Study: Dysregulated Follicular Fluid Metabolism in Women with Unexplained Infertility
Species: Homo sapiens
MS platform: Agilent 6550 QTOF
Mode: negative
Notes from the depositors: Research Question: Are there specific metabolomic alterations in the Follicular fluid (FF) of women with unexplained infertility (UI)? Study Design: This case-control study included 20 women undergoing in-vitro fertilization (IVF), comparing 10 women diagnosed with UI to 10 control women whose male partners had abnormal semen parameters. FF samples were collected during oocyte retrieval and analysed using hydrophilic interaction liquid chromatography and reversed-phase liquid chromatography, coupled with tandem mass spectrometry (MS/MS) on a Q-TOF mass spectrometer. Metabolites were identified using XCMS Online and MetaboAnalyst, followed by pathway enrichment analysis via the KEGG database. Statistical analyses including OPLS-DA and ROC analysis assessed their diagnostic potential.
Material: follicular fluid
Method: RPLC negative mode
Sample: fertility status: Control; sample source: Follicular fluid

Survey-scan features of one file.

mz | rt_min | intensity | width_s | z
135.8934 | 17.52 | 5.1e2 | 25 | -
356.9116 | 17.52 | 4.6e2 | 32 | -
304.9179 | 17.52 | 2.9e2 | 7 | -
182.9485 | 17.53 | 2.3e3 | 28 | -
200.9155 | 17.53 | 2.1e3 | 24 | -
202.9522 | 17.53 | 2.0e3 | 14 | -
280.9268 | 17.53 | 1.4e3 | 7 | -
196.9378 | 17.53 | 1.2e3 | 21 | -
166.9165 | 17.53 | 8.1e2 | 17 | -
168.8279 | 17.53 | 7.8e2 | 11 | -
138.9141 | 17.53 | 7.2e2 | 13 | -
190.8856 | 17.53 | 7.0e2 | 39 | -
252.8956 | 17.53 | 6.7e2 | 10 | -
278.8852 | 17.53 | 6.5e2 | 16 | -
136.9790 | 17.53 | 6.3e2 | 14 | -
114.9504 | 17.53 | 6.3e2 | 22 | -
230.8769 | 17.53 | 5.8e2 | 8 | -
314.8655 | 17.53 | 5.8e2 | 10 | -
232.9275 | 17.55 | 1.3e3 | 31 | -
272.8983 | 17.55 | 1.1e3 | 41 | -
254.9307 | 17.55 | 6.9e2 | 12 | -
253.8192 | 17.55 | 5.7e2 | 12 | -
129.8886 | 17.55 | 5.5e2 | 13 | -
271.9020 | 17.55 | 3.4e2 | 9 | -
220.9208 | 17.57 | 3.8e3 | 35 | -
234.9250 | 17.57 | 3.3e3 | 66 | -
210.8923 | 17.57 | 2.5e3 | 33 | -
158.9471 | 17.57 | 2.1e3 | 24 | -
194.9217 | 17.57 | 1.9e3 | 33 | -
246.9171 | 17.57 | 1.5e3 | 21 | -
250.8921 | 17.57 | 7.8e2 | 19 | -
114.9289 | 17.57 | 5.8e2 | 40 | -
338.8913 | 17.57 | 4.5e2 | 9 | -
174.8330 | 17.58 | 1.6e3 | 75 | -
254.9334 | 17.58 | 9.8e2 | 8 | -
212.8857 | 17.58 | 9.6e2 | 28 | -
198.9470 | 17.58 | 9.0e2 | 14 | -
256.8172 | 17.58 | 6.3e2 | 16 | -
281.2418 | 17.58 | 6.0e2 | 24 | -
233.8565 | 17.58 | 4.2e2 | 7 | -
172.9218 | 17.60 | 3.1e3 | 32 | -
172.8358 | 17.60 | 1.8e3 | 65 | -
222.9174 | 17.60 | 1.3e3 | 21 | -
268.9061 | 17.60 | 9.2e2 | 22 | -
294.8430 | 17.60 | 4.5e2 | 12 | -
270.9012 | 17.62 | 2.4e3 | 114 | -
125.8682 | 17.62 | 9.1e2 | 102 | -
136.8877 | 17.62 | 8.3e2 | 41 | -
248.9176 | 17.62 | 6.2e2 | 24 | -
230.9486 | 17.63 | 3.1e3 | 39 | -
176.9117 | 17.63 | 1.9e3 | 17 | -
296.9010 | 17.63 | 1.2e3 | 36 | -
132.8763 | 17.63 | 9.2e2 | 7 | -
216.9147 | 17.63 | 9.1e2 | 20 | -
202.9905 | 17.63 | 4.7e2 | 19 | -
224.8373 | 17.63 | 4.3e2 | 8 | -
280.9304 | 17.65 | 1.6e3 | 47 | -
229.8684 | 17.65 | 6.2e2 | 7 | -
332.9090 | 17.65 | 5.4e2 | 28 | -
252.9371 | 17.68 | 1.2e3 | 31 | -
346.8816 | 17.68 | 8.9e2 | 24 | -
264.7755 | 17.68 | 5.6e2 | 54 | -
170.8243 | 17.68 | 5.0e2 | 11 | -
312.8735 | 17.70 | 5.6e2 | 14 | -
148.9449 | 17.70 | 3.6e2 | 12 | -
202.9548 | 17.73 | 1.6e3 | 16 | -
202.9144 | 17.73 | 8.6e2 | 16 | -
152.8780 | 17.73 | 7.0e2 | 32 | -
124.8870 | 17.73 | 6.2e2 | 15 | -
168.8277 | 17.73 | 5.5e2 | 37 | -
266.7716 | 17.73 | 3.6e2 | 7 | -
256.8128 | 17.73 | 3.6e2 | 7 | -
171.0099 | 17.73 | 3.5e2 | 10 | -
172.9526 | 17.75 | 7.4e2 | 28 | -
200.9133 | 17.77 | 1.3e3 | 37 | -
176.9076 | 17.77 | 1.2e3 | 6 | -
179.8362 | 17.77 | 9.9e2 | 30 | -
298.8992 | 17.77 | 5.5e2 | 24 | -
136.9803 | 17.77 | 4.7e2 | 15 | -
236.9036 | 17.80 | 7.3e2 | 10 | -
214.9208 | 17.80 | 6.5e2 | 28 | -
270.7920 | 17.80 | 5.5e2 | 9 | -
330.9107 | 17.82 | 2.5e3 | 50 | -
163.8360 | 17.82 | 1.4e3 | 63 | -
170.8782 | 17.82 | 8.1e2 | 20 | -
150.9765 | 17.82 | 8.0e2 | 8 | -
202.9091 | 17.82 | 5.8e2 | 10 | -
127.0000 | 17.82 | 3.3e2 | 10 | -
222.9179 | 17.83 | 9.9e2 | 31 | -
217.8455 | 17.83 | 7.2e2 | 21 | -
406.8926 | 17.83 | 6.0e2 | 53 | -
286.8731 | 17.83 | 3.6e2 | 13 | -
276.8775 | 17.83 | 3.3e2 | 7 | -
194.9186 | 17.85 | 1.1e3 | 10 | -
140.9134 | 17.85 | 7.4e2 | 34 | -
268.9031 | 17.85 | 7.2e2 | 12 | -
170.9817 | 17.85 | 6.9e2 | 12 | -
196.9405 | 17.85 | 4.6e2 | 9 | -
208.9252 | 17.85 | 4.2e2 | 10 | -
154.9859 | 17.89 | 5.4e2 | 8 | -
256.9458 | 17.89 | 4.6e2 | 9 | -
132.8760 | 17.90 | 7.5e2 | 10 | -
130.9168 | 17.90 | 6.5e2 | 12 | -
220.9808 | 17.92 | 4.3e2 | 10 | -
261.8078 | 17.92 | 3.7e2 | 14 | -
138.9174 | 17.94 | 7.2e2 | 24 | -
331.9117 | 17.94 | 5.3e2 | 43 | -
204.9842 | 17.94 | 4.9e2 | 12 | -
228.8409 | 17.95 | 6.2e2 | 23 | -
208.8372 | 17.95 | 4.6e2 | 13 | -
415.6371 | 17.95 | 3.8e2 | 16 | -
409.6481 | 17.95 | 3.2e2 | 13 | -
265.8407 | 17.97 | 6.8e2 | 7 | -
176.9929 | 17.97 | 4.7e2 | 14 | -
184.8677 | 17.99 | 1.1e3 | 11 | -
246.9175 | 17.99 | 8.4e2 | 8 | -
413.6415 | 17.99 | 6.4e2 | 24 | -
118.9228 | 17.99 | 4.0e2 | 19 | -
126.8764 | 17.99 | 3.9e2 | 19 | -
117.9240 | 18.00 | 1.0e3 | 95 | -
134.9133 | 18.00 | 8.1e2 | 43 | -
260.7805 | 18.00 | 7.2e2 | 44 | -
264.7734 | 18.00 | 5.5e2 | 18 | -
312.8539 | 18.00 | 3.3e2 | 8 | -
330.9129 | 18.02 | 2.4e3 | 9 | -
220.8454 | 18.02 | 8.4e2 | 9 | -
236.9288 | 18.02 | 4.1e2 | 9 | -
288.8688 | 18.02 | 4.0e2 | 28 | -
206.8563 | 18.02 | 3.2e2 | 13 | -
200.9568 | 18.04 | 5.0e2 | 15 | -
250.8912 | 18.04 | 4.8e2 | 11 | -
206.8179 | 18.04 | 3.9e2 | 10 | -
281.2407 | 18.04 | 3.7e2 | 16 | -
202.8221 | 18.04 | 3.5e2 | 17 | -
138.9137 | 18.05 | 6.2e2 | 14 | -
124.8870 | 18.05 | 5.5e2 | 35 | -
262.7779 | 18.09 | 8.6e2 | 27 | -
228.8370 | 18.10 | 8.8e2 | 11 | -
216.9135 | 18.10 | 5.6e2 | 11 | -
253.8188 | 18.10 | 4.4e2 | 21 | -
220.8418 | 18.12 | 8.4e2 | 10 | -
204.9510 | 18.12 | 5.2e2 | 11 | -
170.8778 | 18.14 | 1.4e3 | 17 | -
186.8688 | 18.14 | 6.2e2 | 7 | -
260.9261 | 18.14 | 4.5e2 | 13 | -
196.9373 | 18.15 | 4.8e2 | 13 | -
142.9891 | 18.15 | 4.6e2 | 9 | -
242.9818 | 18.15 | 3.5e2 | 15 | -
205.8331 | 18.17 | 1.6e3 | 114 | -
182.9495 | 18.17 | 9.8e2 | 60 | -
154.9471 | 18.19 | 1.3e3 | 4 | -
114.9302 | 18.19 | 7.0e2 | 36 | -
202.9134 | 18.19 | 5.6e2 | 11 | -
220.9795 | 18.19 | 4.4e2 | 8 | -
141.8647 | 18.20 | 9.2e2 | 23 | -
218.9216 | 18.20 | 9.1e2 | 21 | -
165.8330 | 18.20 | 5.4e2 | 26 | -
296.9439 | 18.20 | 3.6e2 | 11 | -
150.9431 | 18.20 | 3.2e2 | 12 | -
172.9498 | 18.22 | 5.8e2 | 8 | -
250.8963 | 18.22 | 5.3e2 | 8 | -
202.9553 | 18.24 | 8.1e2 | 70 | -
118.0259 | 18.24 | 6.3e2 | 64 | -
134.8623 | 18.24 | 5.6e2 | 9 | -
252.8881 | 18.24 | 4.4e2 | 8 | -
148.9445 | 18.24 | 3.9e2 | 45 | -
409.6466 | 18.24 | 3.4e2 | 5 | -
411.6429 | 18.25 | 7.4e2 | 39 | -
202.7994 | 18.25 | 6.6e2 | 24 | -
268.9075 | 18.29 | 8.2e2 | 13 | -
176.9056 | 18.29 | 7.4e2 | 15 | -
315.8254 | 18.29 | 5.9e2 | 51 | -
210.9370 | 18.29 | 5.4e2 | 14 | -
165.8352 | 18.29 | 5.0e2 | 17 | -
279.8507 | 18.30 | 6.6e2 | 32 | -
268.7901 | 18.30 | 6.0e2 | 25 | -
228.8417 | 18.30 | 5.6e2 | 13 | -
170.9834 | 18.30 | 4.6e2 | 21 | -
235.9225 | 18.30 | 3.9e2 | 15 | -
138.9135 | 18.32 | 6.8e2 | 17 | -
265.8441 | 18.32 | 6.2e2 | 24 | -
332.9069 | 18.32 | 5.3e2 | 27 | -
218.9849 | 18.32 | 3.8e2 | 8 | -
132.8776 | 18.34 | 1.0e3 | 10 | -
127.8655 | 18.34 | 6.2e2 | 25 | -
212.8893 | 18.34 | 5.3e2 | 16 | -
320.7341 | 18.34 | 2.8e2 | 12 | -
141.8860 | 18.35 | 1.2e3 | 13 | -
208.9289 | 18.35 | 6.3e2 | 61 | -
217.8431 | 18.35 | 5.1e2 | 20 | -
170.8764 | 18.37 | 1.1e3 | 27 | -
168.9427 | 18.37 | 8.7e2 | 25 | -
258.7578 | 18.37 | 7.0e2 | 30 | -
177.8367 | 18.37 | 6.2e2 | 16 | -
120.9330 | 18.37 | 3.8e2 | 23 | -
172.9524 | 18.39 | 8.2e2 | 22 | -
236.8968 | 18.39 | 6.0e2 | 24 | -
212.8850 | 18.39 | 5.6e2 | 11 | -
159.8515 | 18.40 | 8.3e2 | 25 | -
152.8788 | 18.40 | 7.1e2 | 10 | -
178.9739 | 18.40 | 6.6e2 | 20 | -
260.9221 | 18.40 | 5.8e2 | 8 | -
228.9558 | 18.40 | 4.6e2 | 10 | -
214.9181 | 18.40 | 4.3e2 | 14 | -
126.8771 | 18.40 | 3.7e2 | 13 | -
190.8876 | 18.40 | 3.1e2 | 5 | -
141.8821 | 18.42 | 1.8e3 | 18 | -
116.9912 | 18.42 | 5.8e2 | 47 | -
112.9020 | 18.42 | 4.6e2 | 68 | -
129.8867 | 18.42 | 4.4e2 | 18 | -
238.8849 | 18.42 | 3.6e2 | 11 | -
259.8080 | 18.44 | 1.3e3 | 23 | -
176.9106 | 18.44 | 9.8e2 | 48 | -
162.9963 | 18.44 | 5.5e2 | 23 | -
206.8580 | 18.44 | 4.9e2 | 8 | -
196.9381 | 18.44 | 3.5e2 | 16 | -
172.8370 | 18.45 | 1.5e3 | 58 | -
176.8313 | 18.45 | 5.6e2 | 70 | -
202.7983 | 18.45 | 5.5e2 | 6 | -
118.9233 | 18.45 | 4.8e2 | 25 | -
190.8509 | 18.45 | 4.3e2 | 18 | -
181.8333 | 18.45 | 3.0e2 | 11 | -
166.9167 | 18.49 | 8.6e2 | 9 | -
140.9109 | 18.49 | 6.7e2 | 11 | -
409.6474 | 18.49 | 3.9e2 | 10 | -
121.0265 | 18.49 | 2.7e2 | 14 | -
317.8221 | 18.51 | 6.7e2 | 10 | -
212.8895 | 18.51 | 5.3e2 | 22 | -
229.8670 | 18.51 | 4.9e2 | 49 | -
220.8413 | 18.52 | 9.3e2 | 95 | -
346.8827 | 18.52 | 8.1e2 | 133 | -
228.8379 | 18.52 | 5.0e2 | 9 | -
260.9270 | 18.52 | 3.6e2 | 10 | -
268.7926 | 18.54 | 6.3e2 | 31 | -
230.9822 | 18.54 | 4.4e2 | 8 | -
223.8327 | 18.56 | 1.1e3 | 26 | -
218.9245 | 18.56 | 9.9e2 | 18 | -
154.9890 | 18.56 | 6.8e2 | 8 | -
254.7639 | 18.56 | 5.3e2 | 75 | -
131.8857 | 18.56 | 5.1e2 | 47 | -
266.7860 | 18.56 | 5.0e2 | 8 | -
200.9158 | 18.57 | 8.5e2 | 8 | -
178.9687 | 18.57 | 6.2e2 | 16 | -
250.8962 | 18.57 | 5.7e2 | 19 | -
168.8273 | 18.57 | 4.3e2 | 11 | -
126.8984 | 18.57 | 4.1e2 | 32 | -
110.9044 | 18.59 | 7.3e2 | 35 | -
165.8317 | 18.59 | 5.3e2 | 38 | -
162.9069 | 18.59 | 5.3e2 | 22 | -
208.8981 | 18.61 | 8.6e2 | 22 | -
208.9297 | 18.61 | 5.2e2 | 19 | -
120.9345 | 18.61 | 4.3e2 | 7 | -
170.9396 | 18.62 | 1.2e3 | 83 | -
265.8413 | 18.62 | 6.0e2 | 9 | -
142.9878 | 18.62 | 4.8e2 | 13 | -
222.9192 | 18.64 | 8.1e2 | 33 | -
232.9253 | 18.64 | 7.7e2 | 9 | -
264.7716 | 18.64 | 5.8e2 | 7 | -
246.9162 | 18.64 | 5.8e2 | 13 | -
216.9173 | 18.67 | 5.6e2 | 26 | -
270.7930 | 18.67 | 5.2e2 | 9 | -
409.6476 | 18.67 | 4.0e2 | 26 | -
283.2562 | 18.69 | 1.0e3 | 25 | -
192.9263 | 18.71 | 1.8e3 | 101 | -
162.0146 | 18.71 | 5.5e2 | 31 | -
256.9479 | 18.71 | 4.9e2 | 6 | -
262.7771 | 18.72 | 1.2e3 | 31 | -
279.8497 | 18.72 | 7.5e2 | 48 | -
202.7978 | 18.72 | 6.8e2 | 41 | -
268.9065 | 18.72 | 6.0e2 | 32 | -
315.8237 | 18.72 | 5.7e2 | 23 | -
270.7900 | 18.72 | 4.5e2 | 10 | -
176.9586 | 18.72 | 3.3e2 | 12 | -
158.8880 | 18.74 | 1.1e3 | 117 | -
200.9128 | 18.74 | 6.8e2 | 18 | -
151.9150 | 18.74 | 3.0e2 | 9 | -
159.8550 | 18.76 | 6.9e2 | 14 | -
230.9823 | 18.76 | 4.8e2 | 12 | -
163.8345 | 18.77 | 1.4e3 | 5 | -
320.7345 | 18.77 | 3.6e2 | 6 | -
226.9899 | 18.77 | 3.2e2 | 18 | -
181.8926 | 18.79 | 6.1e2 | 64 | -
222.8377 | 18.79 | 5.8e2 | 13 | -
181.8322 | 18.79 | 2.8e2 | 12 | -
220.9202 | 18.81 | 1.7e3 | 61 | -
174.9502 | 18.81 | 1.7e3 | 134 | -
126.9000 | 18.81 | 4.9e2 | 46 | -
252.8922 | 18.81 | 4.3e2 | 15 | -
258.8120 | 18.81 | 3.7e2 | 10 | -
120.9338 | 18.81 | 3.6e2 | 14 | -
204.9516 | 18.82 | 7.1e2 | 47 | -
185.8690 | 18.82 | 6.7e2 | 16 | -
143.8821 | 18.84 | 1.3e3 | 77 | -
246.9204 | 18.84 | 7.2e2 | 39 | -
162.9955 | 18.84 | 6.3e2 | 85 | -
415.6388 | 18.84 | 6.0e2 | 63 | -
296.9023 | 18.84 | 5.9e2 | 20 | -
218.9825 | 18.84 | 5.7e2 | 6 | -
331.9133 | 18.84 | 5.1e2 | 26 | -
141.8851 | 18.88 | 1.6e3 | 32 | -
254.9328 | 18.88 | 9.9e2 | 32 | -
168.9449 | 18.88 | 7.7e2 | 20 | -
144.9418 | 18.88 | 6.9e2 | 24 | -
152.8780 | 18.88 | 6.4e2 | 17 | -
116.9918 | 18.88 | 6.2e2 | 13 | -
306.9306 | 18.88 | 5.6e2 | 88 | -
256.8142 | 18.88 | 5.5e2 | 20 | -
317.8244 | 18.91 | 5.3e2 | 16 | -
296.8976 | 18.91 | 5.0e2 | 13 | -
332.9093 | 18.91 | 4.5e2 | 40 | -
212.8508 | 18.91 | 4.2e2 | 13 | -
194.9834 | 18.91 | 4.2e2 | 12 | -
256.7612 | 18.93 | 8.7e2 | 76 | -
129.8892 | 18.93 | 7.6e2 | 11 | -
232.9228 | 18.93 | 7.2e2 | 9 | -
346.8757 | 18.93 | 6.0e2 | 11 | -
130.9210 | 18.93 | 4.4e2 | 41 | -
148.9461 | 18.93 | 4.4e2 | 22 | -
103.9137 | 18.93 | 4.0e2 | 8 | -
264.9851 | 18.93 | 3.8e2 | 10 | -
138.9152 | 18.95 | 8.0e2 | 68 | -
218.9247 | 18.95 | 7.4e2 | 23 | -
165.8354 | 18.95 | 5.1e2 | 9 | -
124.8871 | 18.95 | 4.7e2 | 17 | -
202.8220 | 18.95 | 4.2e2 | 19 | -
150.8562 | 18.96 | 1.0e3 | 102 | -
179.8358 | 18.96 | 7.4e2 | 66 | -
204.8198 | 18.96 | 6.3e2 | 36 | -
265.8444 | 18.96 | 4.8e2 | 10 | -
256.9471 | 18.96 | 4.4e2 | 8 | -
280.9302 | 18.98 | 1.0e3 | 65 | -
262.7770 | 18.98 | 9.3e2 | 56 | -
160.9104 | 18.98 | 8.7e2 | 59 | -
127.8656 | 18.98 | 6.8e2 | 44 | -
110.8996 | 18.98 | 5.7e2 | 15 | -
413.6391 | 19.00 | 7.6e2 | 84 | -
212.8865 | 19.00 | 6.0e2 | 14 | -
228.9537 | 19.00 | 5.3e2 | 24 | -
229.8679 | 19.00 | 5.0e2 | 20 | -
242.9814 | 19.01 | 5.1e2 | 17 | -
216.9837 | 19.01 | 3.8e2 | 11 | -
261.8086 | 19.01 | 3.2e2 | 8 | -
208.8980 | 19.03 | 7.6e2 | 45 | -
143.8619 | 19.03 | 6.8e2 | 15 | -
252.9371 | 19.03 | 6.7e2 | 67 | -
216.9144 | 19.03 | 6.1e2 | 14 | -
315.8259 | 19.03 | 5.7e2 | 6 | -
207.8306 | 19.05 | 1.4e3 | 130 | -
230.9462 | 19.05 | 1.3e3 | 9 | -
268.7863 | 19.08 | 4.7e2 | 10 | -
217.8443 | 19.10 | 7.8e2 | 48 | -
296.9459 | 19.10 | 3.5e2 | 9 | -
266.7937 | 19.11 | 6.1e2 | 15 | -
192.9822 | 19.11 | 5.8e2 | 6 | -
114.9306 | 19.11 | 5.4e2 | 17 | -
168.8298 | 19.11 | 5.3e2 | 38 | -
180.9680 | 19.13 | 1.4e3 | 50 | -
162.9067 | 19.13 | 3.5e2 | 6 | -
163.8359 | 19.15 | 1.2e3 | 75 | -
208.9289 | 19.15 | 4.5e2 | 18 | -
238.8878 | 19.15 | 4.3e2 | 9 | -
230.9498 | 19.16 | 1.6e3 | 69 | -
212.8860 | 19.16 | 4.8e2 | 6 | -
270.7916 | 19.16 | 4.5e2 | 11 | -
256.9504 | 19.16 | 3.1e2 | 9 | -
288.8688 | 19.16 | 2.9e2 | 15 | -
136.8873 | 19.18 | 8.9e2 | 110 | -
172.8752 | 19.18 | 4.2e2 | 11 | -
192.9839 | 19.21 | 6.6e2 | 34 | -
265.8434 | 19.21 | 6.1e2 | 61 | -
330.9119 | 19.23 | 2.1e3 | 163 | -
152.8794 | 19.23 | 7.3e2 | 21 | -
140.9509 | 19.23 | 3.8e2 | 11 | -
162.0148 | 19.27 | 5.5e2 | 28 | -
250.8983 | 19.27 | 5.2e2 | 18 | -
103.9156 | 19.27 | 4.6e2 | 15 | -
236.9205 | 19.27 | 4.3e2 | 9 | -
223.8339 | 19.28 | 1.1e3 | 99 | -
154.9464 | 19.28 | 1.0e3 | 21 | -
194.9202 | 19.28 | 8.2e2 | 20 | -
178.9708 | 19.28 | 6.2e2 | 13 | -
202.8186 | 19.28 | 4.0e2 | 14 | -
162.9067 | 19.28 | 3.7e2 | 22 | -
259.8087 | 19.30 | 1.5e3 | 85 | -
218.9224 | 19.30 | 8.2e2 | 7 | -
144.9407 | 19.30 | 6.7e2 | 19 | -
411.6410 | 19.30 | 5.7e2 | 22 | -
229.8672 | 19.30 | 5.4e2 | 16 | -
202.8239 | 19.30 | 5.0e2 | 9 | -
158.9741 | 19.30 | 2.7e2 | 11 | -
268.7916 | 19.32 | 6.4e2 | 14 | -
185.8718 | 19.32 | 4.8e2 | 19 | -
230.9800 | 19.32 | 4.8e2 | 9 | -
118.9227 | 19.32 | 4.3e2 | 6 | -
415.6335 | 19.32 | 3.9e2 | 12 | -
296.9008 | 19.33 | 6.6e2 | 36 | -
246.9177 | 19.33 | 4.9e2 | 5 | -
170.9801 | 19.33 | 3.6e2 | 6 | -
170.8775 | 19.35 | 7.0e2 | 13 | -
177.8406 | 19.35 | 6.9e2 | 28 | -
